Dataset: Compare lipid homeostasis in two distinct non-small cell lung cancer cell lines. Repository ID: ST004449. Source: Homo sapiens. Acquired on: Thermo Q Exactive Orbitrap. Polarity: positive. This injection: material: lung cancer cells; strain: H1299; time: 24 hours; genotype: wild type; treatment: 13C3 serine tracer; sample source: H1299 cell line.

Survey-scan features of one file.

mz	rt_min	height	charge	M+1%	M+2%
454.3737	6.70	1.6e5	1	25	-
500.2771	6.72	3.7e5	1	29	12
377.2275	6.72	3.6e5	2	40	-
303.2893	6.73	3.4e5	1	18	-
320.3159	6.73	1.7e5	1	19	-
590.4265	6.74	9.6e5	1	32	7
540.4471	6.74	1.9e5	1	31	-
383.2461	6.74	1.7e5	-	-	-
351.2981	6.75	1.6e5	1	19	-
516.3062	6.76	4.7e5	1	25	-
281.2475	6.76	3.7e5	1	18	-
496.4206	6.76	3.0e5	1	26	-
444.2989	6.76	2.8e5	1	18	-
509.3374	6.76	2.8e5	1	21	-
732.5470	6.76	2.5e5	1	37	-
482.3242	6.76	2.1e5	1	26	-
364.3420	6.76	4.2e5	1	19	-
488.3253	6.76	4.1e5	1	23	-
347.3155	6.76	3.7e5	1	23	-
452.3944	6.76	3.6e5	1	24	-
369.1251	6.76	3.4e5	1	23	-
532.3515	6.76	2.6e5	1	23	-
449.2543	6.76	1.6e5	1	22	-
581.3086	6.77	4.3e5	1	28	6
408.3682	6.77	3.3e5	1	23	-
455.3130	6.77	1.7e5	1	30	-
345.1848	6.78	4.0e5	1	25	-
621.3011	6.78	1.8e5	1	38	-
410.3475	6.78	1.6e5	-	-	-
318.3002	6.79	2.4e5	1	20	12
570.3402	6.79	1.6e5	1	33	-
546.4002	6.80	7.0e5	1	29	5
614.3323	6.80	2.7e5	1	28	-
574.3399	6.80	2.0e5	1	30	-
332.3220	6.81	8.7e5	1	23	-
527.3084	6.81	4.3e5	1	23	-
524.2983	6.81	2.7e5	-	-	-
525.3018	6.81	1.7e5	1	40	-
385.1783	6.82	9.9e5	1	19	5
688.5208	6.82	3.3e5	1	39	9
392.2875	6.82	2.8e5	-	-	-
416.3523	6.83	3.1e5	1	32	-
539.3116	6.83	2.4e5	1	26	-
725.3858	6.83	2.2e5	1	46	-
445.3085	6.83	1.0e6	1	18	-
517.3298	6.83	1.0e6	1	24	-
361.2221	6.83	7.1e5	1	20	-
452.2771	6.83	3.3e5	1	27	21
467.2904	6.83	1.6e5	1	21	-
652.4187	6.83	1.6e5	1	39	-
329.1595	6.84	1.5e6	1	16	-
425.2144	6.84	5.3e5	1	17	-
273.0968	6.84	2.5e5	-	-	-
316.2304	6.84	2.1e5	-	-	-
390.2671	6.84	1.9e5	1	22	-
259.1541	6.84	1.6e5	-	-	-
329.2110	6.85	9.3e5	1	20	4
361.2371	6.87	2.8e5	1	25	-
337.1561	6.87	2.7e5	1	28	-
265.1435	6.87	2.0e5	1	17	-
644.4944	6.88	4.6e5	1	35	7
313.1586	6.88	4.6e5	1	18	-
502.3737	6.88	4.5e5	1	27	-
310.2376	6.88	2.0e5	1	19	-
520.3399	6.90	1.0e6	1	27	4
568.3397	6.93	6.0e5	1	33	7
566.3218	6.93	3.1e5	1	28	-
600.4681	6.94	6.3e5	1	30	-
482.3243	6.95	7.0e5	1	23	-
486.3495	6.95	5.8e5	-	-	-
526.3161	6.95	4.5e5	1	24	-
486.3243	6.95	2.1e5	-	-	-
436.2514	6.95	1.8e5	-	-	-
458.3475	6.96	3.4e5	1	22	-
525.3112	6.97	2.0e5	-	-	-
666.4341	6.97	1.2e6	1	32	9
305.2685	6.97	5.4e5	1	19	-
301.2160	6.97	3.0e5	1	20	-
322.2951	6.97	1.7e5	1	20	-
636.3144	6.98	4.0e5	1	30	7
556.3293	6.98	2.5e5	1	31	-
688.4160	6.98	2.5e5	1	39	-
573.3336	6.98	2.2e5	-	-	-
508.3398	7.00	3.1e5	-	-	-
524.2747	7.02	4.9e5	-	-	-
499.3189	7.02	2.8e5	1	30	-
281.2475	7.02	2.7e5	1	21	-
526.2927	7.03	8.9e5	1	27	16
556.4418	7.03	7.7e5	1	28	6
306.3273	7.03	5.6e5	-	-	-
288.3167	7.03	4.7e5	-	-	-
516.3235	7.03	3.1e5	-	-	-
548.2747	7.03	2.0e5	1	33	-
489.2724	7.03	1.9e5	-	-	-
467.2904	7.04	1.3e6	1	21	3
329.3155	7.04	9.6e5	1	19	-
468.3893	7.04	1.9e5	-	-	-
427.2978	7.04	1.8e5	1	26	-
561.2935	7.04	3.7e5	-	-	-
444.3023	7.04	2.4e5	-	-	-
299.2005	7.06	1.0e6	1	21	-
322.2715	7.06	2.7e5	1	24	18
414.3213	7.06	1.9e5	-	-	-
261.2424	7.08	4.6e5	1	20	-
283.2241	7.08	2.0e5	1	18	-
512.4157	7.09	8.3e5	1	27	5
382.2620	7.09	6.5e5	1	18	-
311.2942	7.09	3.4e5	1	20	-
590.3217	7.09	2.3e5	1	30	-
387.2174	7.09	1.9e5	1	16	-
520.3397	7.10	1.4e6	1	27	4
568.3397	7.10	1.3e6	1	32	6
566.3216	7.10	4.4e5	1	27	-
542.3217	7.10	2.1e5	1	30	-
272.2583	7.13	2.2e5	1	19	-
548.2981	7.14	6.8e5	1	25	3
485.3175	7.14	1.8e5	-	-	-
327.2892	7.14	1.7e5	1	23	-
405.3146	7.16	3.7e5	2	51	-
475.3393	7.16	2.4e5	1	29	-
370.2952	7.16	1.7e5	-	-	-
417.3362	7.17	2.7e5	1	32	-
468.3893	7.17	8.9e5	1	24	-
724.4396	7.18	1.9e5	-	-	-
311.1792	7.19	1.5e6	1	25	3
524.2748	7.19	9.9e5	1	31	-
371.1013	7.19	9.6e5	-	-	-
400.3420	7.19	5.8e5	1	22	-
548.2749	7.19	5.4e5	1	29	12
570.3553	7.19	3.5e5	1	32	-
546.2567	7.19	2.0e5	1	29	-
478.2927	7.19	1.7e5	1	21	18
402.3576	7.20	7.4e5	1	23	-
463.1305	7.20	4.4e5	1	31	24
445.1199	7.20	3.9e5	1	26	16
372.0999	7.20	2.0e5	-	-	-
658.5099	7.20	1.6e5	1	34	-
508.3397	7.21	5.9e5	1	26	-
518.3219	7.22	1.4e6	1	23	-
415.3205	7.22	1.8e5	-	-	-
333.2786	7.23	2.2e5	1	23	-
284.3311	7.24	6.8e5	1	21	-
327.2713	7.24	2.5e5	-	-	-
331.3310	7.24	1.1e6	1	5	-
308.3431	7.24	6.7e5	-	-	-
291.3386	7.24	3.5e5	1	20	-
326.2689	7.24	1.6e5	-	-	-
287.2368	7.25	3.6e5	1	20	-
315.1742	7.26	8.6e5	1	24	-
302.3052	7.26	3.4e5	1	30	-
422.2899	7.26	2.5e5	1	30	-
407.2788	7.26	2.0e5	1	31	-
424.3631	7.27	7.4e5	1	23	-
405.2635	7.27	5.8e5	1	23	-
348.2743	7.27	5.1e5	1	18	-
427.2453	7.27	1.9e5	1	30	-
614.4838	7.28	1.9e5	1	34	-
330.2460	7.29	6.8e5	1	29	5
546.3556	7.29	5.2e5	1	33	5
528.3086	7.29	2.8e5	1	32	-
402.3214	7.30	5.5e5	1	21	-
385.2947	7.30	1.9e5	1	28	-
313.1584	7.30	1.9e5	1	21	-
454.2928	7.31	1.9e5	1	34	25
393.1808	7.32	2.6e5	1	23	-
452.3218	7.32	2.6e5	1	24	-
580.3610	7.34	3.2e5	1	30	-
399.3581	7.35	1.5e6	1	24	3
421.3399	7.35	2.7e5	1	26	-
642.3425	7.35	1.8e5	1	40	-
439.3415	7.35	1.8e5	1	30	-
699.3717	7.35	1.6e5	1	34	-
594.3767	7.37	5.2e5	1	30	-
570.4576	7.37	2.2e5	1	29	-
325.1585	7.37	1.6e5	1	23	-
323.1754	7.38	6.0e5	1	21	-
380.3369	7.38	4.4e5	1	16	-
363.3104	7.38	4.3e5	1	21	-
570.3555	7.38	8.2e5	1	29	6
325.2346	7.38	1.6e5	-	-	-
329.1937	7.39	3.1e5	1	14	54
285.2423	7.39	1.9e5	1	21	-
258.2791	7.40	4.1e5	-	-	-
272.2583	7.40	2.2e5	1	18	-
491.2924	7.41	3.7e5	1	30	-
351.1717	7.42	2.6e5	1	26	15
583.3241	7.44	1.2e6	1	29	7
623.3165	7.44	4.8e5	1	36	7
601.3349	7.44	3.6e5	1	30	-
576.2801	7.44	3.4e5	1	31	29
411.2867	7.44	1.8e5	1	42	-
341.3048	7.44	1.6e5	-	-	-
385.3422	7.45	2.2e5	1	29	-
614.4837	7.45	1.6e5	1	32	-
372.1592	7.45	7.2e5	1	24	5
390.1698	7.45	6.0e5	1	29	-
534.2955	7.45	5.6e5	1	26	8
526.4310	7.45	3.1e5	1	29	-
289.2736	7.45	2.5e5	-	-	-
603.2992	7.45	2.0e5	1	31	-
412.1518	7.45	1.8e5	1	23	-
426.3575	7.46	2.8e5	1	24	-
550.2902	7.47	1.6e5	1	25	-
546.3552	7.48	8.6e5	1	32	6
528.3083	7.48	5.8e5	1	27	12
568.3373	7.48	2.1e5	1	25	-
470.2537	7.48	1.5e5	1	35	-
526.3137	7.49	5.2e5	1	53	21
551.3059	7.49	1.7e5	1	26	-
560.3112	7.49	1.6e5	1	29	-
529.3237	7.50	7.5e5	1	26	5
417.3362	7.50	3.8e5	1	27	-
457.3285	7.50	1.9e5	1	29	-
319.2841	7.51	6.8e5	1	18	-
336.3107	7.51	2.8e5	1	17	-
570.4575	7.52	1.8e5	-	-	-
622.4078	7.53	2.7e5	1	38	-
454.2927	7.54	1.0e6	1	28	-
456.2992	7.54	3.4e5	1	24	-
476.2746	7.54	2.4e5	1	23	-
285.2422	7.55	5.5e5	1	15	-
325.2346	7.55	5.2e5	1	17	-
482.4049	7.55	3.4e5	1	23	-
303.2528	7.55	3.0e5	1	19	-
441.3206	7.55	1.8e5	1	29	-
336.3259	7.56	5.6e5	1	22	-
415.3205	7.56	3.1e5	1	28	-
376.3182	7.57	2.0e5	1	18	-
370.3314	7.57	1.8e5	-	-	-
346.2738	7.58	3.5e5	1	26	-
351.2292	7.58	1.6e5	-	-	-
353.1300	7.58	9.7e5	1	24	7
434.3111	7.58	6.6e5	1	24	-
297.1636	7.58	3.8e5	1	21	-
251.0467	7.58	3.3e5	1	17	-
502.2904	7.58	2.8e5	1	35	29
402.3212	7.58	2.6e5	-	-	-
480.3084	7.59	1.3e6	1	37	28
492.3236	7.59	2.9e5	1	36	32
485.3235	7.59	1.8e5	1	34	-
475.2971	7.60	7.6e5	1	30	-
403.3201	7.60	2.6e5	1	30	29
504.3083	7.60	2.1e5	1	44	-
339.2891	7.60	1.6e5	1	22	-
427.3204	7.60	1.6e5	1	40	-
408.3238	7.60	1.6e5	-	-	-
526.4312	7.61	2.4e5	1	28	-
346.1800	7.62	2.2e5	1	24	-
275.2581	7.63	8.6e5	1	18	-
620.3922	7.63	2.1e5	1	37	-
297.2397	7.64	2.6e5	1	22	-
307.2118	7.66	5.5e5	-	-	-
636.4235	7.66	4.8e5	-	-	-
438.3788	7.66	3.3e5	1	26	-
360.3524	7.70	3.0e5	1	31	-
602.2959	7.70	2.6e5	1	33	29
572.3710	7.70	2.1e5	1	36	-
637.4269	7.70	1.7e5	1	18	-
329.2685	7.70	1.7e5	1	23	-
560.3110	7.71	2.9e5	1	21	-
482.4050	7.71	2.6e5	-	-	-
367.2454	7.72	1.8e5	1	19	-
660.4682	7.72	1.9e5	1	48	-
349.2587	7.72	1.6e5	-	-	-
327.2529	7.73	6.7e5	1	16	-
537.3687	7.73	4.7e5	1	28	-
389.2685	7.74	3.2e5	-	-	-
545.3604	7.74	2.9e5	1	26	-
351.2065	7.74	1.9e5	1	23	-
411.3580	7.75	3.5e5	1	25	-
638.4396	7.75	2.6e5	1	36	-
352.3209	7.76	1.9e5	1	26	-
510.3556	7.77	3.3e5	1	32	-
421.3311	7.77	1.8e5	1	32	-
473.3243	7.79	2.6e5	1	29	-
394.3526	7.79	1.7e5	1	23	-
716.5517	7.80	1.7e5	1	47	-
502.2904	7.81	6.9e5	1	29	21
530.3241	7.81	3.5e5	1	33	8
524.2721	7.81	1.9e5	1	29	20
438.8539	7.81	1.7e5	2	46	-
438.3786	7.83	2.4e5	1	24	-
495.3215	7.84	4.5e5	1	25	-
332.3206	7.84	2.1e5	1	24	-
434.3111	7.85	5.9e5	1	22	-
329.2684	7.85	4.4e5	1	20	-
255.2318	7.85	1.6e5	-	-	-
351.2504	7.86	4.0e5	1	24	-
704.4473	7.86	3.0e5	1	48	-
385.2947	7.86	2.3e5	1	27	-
303.2318	7.86	1.8e5	1	23	-
402.3213	7.86	1.8e5	-	-	-
365.2661	7.86	3.3e5	-	-	-
417.2850	7.86	1.7e5	1	22	-
391.2842	7.87	1.0e6	-	-	-
384.1932	7.87	8.8e5	1	23	-
325.2736	7.87	2.4e5	1	23	-
343.2842	7.87	2.3e5	1	23	-
434.3392	7.88	3.7e5	1	29	-
441.2609	7.88	1.6e5	1	26	-
360.3520	7.89	6.5e5	1	24	-
330.3365	7.89	4.6e5	1	23	-
672.5257	7.89	2.7e5	1	42	-
694.4655	7.90	2.9e5	1	36	13
311.2580	7.90	2.8e5	-	-	-
620.3818	7.92	7.6e5	1	33	8
664.3457	7.92	3.3e5	1	29	-
448.2904	7.92	2.2e5	1	21	-
642.3638	7.93	1.2e6	1	29	6
572.3710	7.93	3.2e5	1	37	-
662.4392	7.93	2.0e5	1	35	-
293.1748	7.93	1.9e5	-	-	-
269.2474	7.93	1.7e5	1	19	-
417.3365	7.93	1.5e6	1	30	-
399.3257	7.93	5.6e5	1	30	-
369.2999	7.93	3.7e5	1	23	-
435.3473	7.93	2.1e5	1	36	-
394.3527	7.93	1.6e5	1	17	-
480.3448	7.94	1.1e6	1	25	-
457.3287	7.94	9.2e5	1	31	3
674.4838	7.95	4.0e5	1	43	9
679.4391	7.95	2.7e5	1	41	13
269.1899	7.95	1.6e5	-	-	-
405.2634	7.96	4.4e5	1	30	-
514.3811	7.97	1.1e6	-	-	-
553.3426	7.97	3.9e5	-	-	-
504.3427	7.97	3.2e5	1	28	-
595.3274	7.97	2.7e5	1	29	32
532.3380	7.97	2.1e5	1	26	-
510.3560	7.98	1.1e6	1	28	5
567.3429	7.98	7.8e5	1	29	7
485.2897	7.98	5.6e5	1	29	-
628.4995	7.98	3.5e5	1	37	-
502.3164	7.98	2.5e5	1	35	-
589.3248	7.98	2.2e5	1	32	-
536.3623	7.98	2.2e5	-	-	-
670.3807	7.98	1.7e5	-	-	-
389.2686	7.99	1.3e6	1	26	-
429.2610	8.00	1.8e5	1	32	-
552.3061	8.00	1.7e5	1	30	-
530.3242	8.01	7.4e5	1	30	5
509.3453	8.01	2.0e5	-	-	-
504.3897	8.01	1.7e5	1	29	-
313.1586	8.02	2.5e5	1	23	-
469.3525	8.02	1.6e5	1	24	-
410.2935	8.04	4.8e5	1	19	5
333.3127	8.04	2.4e5	1	20	-
415.3208	8.04	1.7e5	1	25	-
598.3868	8.05	2.8e5	-	-	-
548.3711	8.05	2.0e5	1	38	-
325.1586	8.06	3.6e5	1	27	-
346.2165	8.06	4.5e5	1	27	-
677.4584	8.06	3.7e5	-	-	-
517.3038	8.07	6.0e5	1	24	-
472.3340	8.07	5.3e5	-	-	-
584.4733	8.07	3.9e5	1	34	-
378.2063	8.07	3.2e5	1	30	-
460.2804	8.07	2.9e5	1	24	-
455.3292	8.07	2.9e5	1	31	-
351.1719	8.08	2.0e5	-	-	-
511.2959	8.08	1.8e5	1	27	-
333.2999	8.08	1.8e5	1	18	-
672.4213	8.08	1.6e5	-	-	-
676.4551	8.09	1.0e6	-	-	-
496.3445	8.09	8.9e5	1	26	-
360.3520	8.09	6.7e5	1	23	-
730.4632	8.09	2.0e5	1	40	-
554.3478	8.10	1.4e6	1	24	4
420.3195	8.10	1.3e6	-	-	-
576.3299	8.10	3.3e5	-	-	-
434.3626	8.10	2.0e5	1	30	-
417.3364	8.11	1.1e6	1	29	-
399.3258	8.11	6.7e5	1	27	-
355.2156	8.11	2.3e5	1	22	-
299.2580	8.11	1.9e5	-	-	-
353.2845	8.11	1.6e5	1	21	-
439.3182	8.12	7.4e5	1	40	7
551.4349	8.12	2.8e5	1	33	-
295.1945	8.12	2.2e5	1	19	-
339.2505	8.12	2.1e5	1	17	-
317.1853	8.12	2.0e5	-	-	-
579.4339	8.12	1.9e5	1	35	-
377.1973	8.12	1.7e5	-	-	-
371.3300	8.12	1.7e5	1	29	-
376.3056	8.13	2.3e5	1	17	-
313.2050	8.13	1.5e5	-	-	-
303.2318	8.14	4.2e5	1	19	-
523.3604	8.14	3.5e5	1	28	-
355.0700	8.14	2.8e5	-	-	-
554.1763	8.15	1.2e6	1	44	24
431.3157	8.15	4.7e5	1	26	-
372.1002	8.15	4.1e5	1	12	12
537.1497	8.15	2.2e5	1	37	24
383.2144	8.15	1.6e5	-	-	-
373.0981	8.16	3.1e5	1	16	-
453.2976	8.16	2.5e5	1	27	-
556.3400	8.16	2.3e5	1	33	-
540.4473	8.17	5.1e5	1	25	-
327.1743	8.17	1.6e5	1	32	-
506.3607	8.19	2.0e5	1	36	-
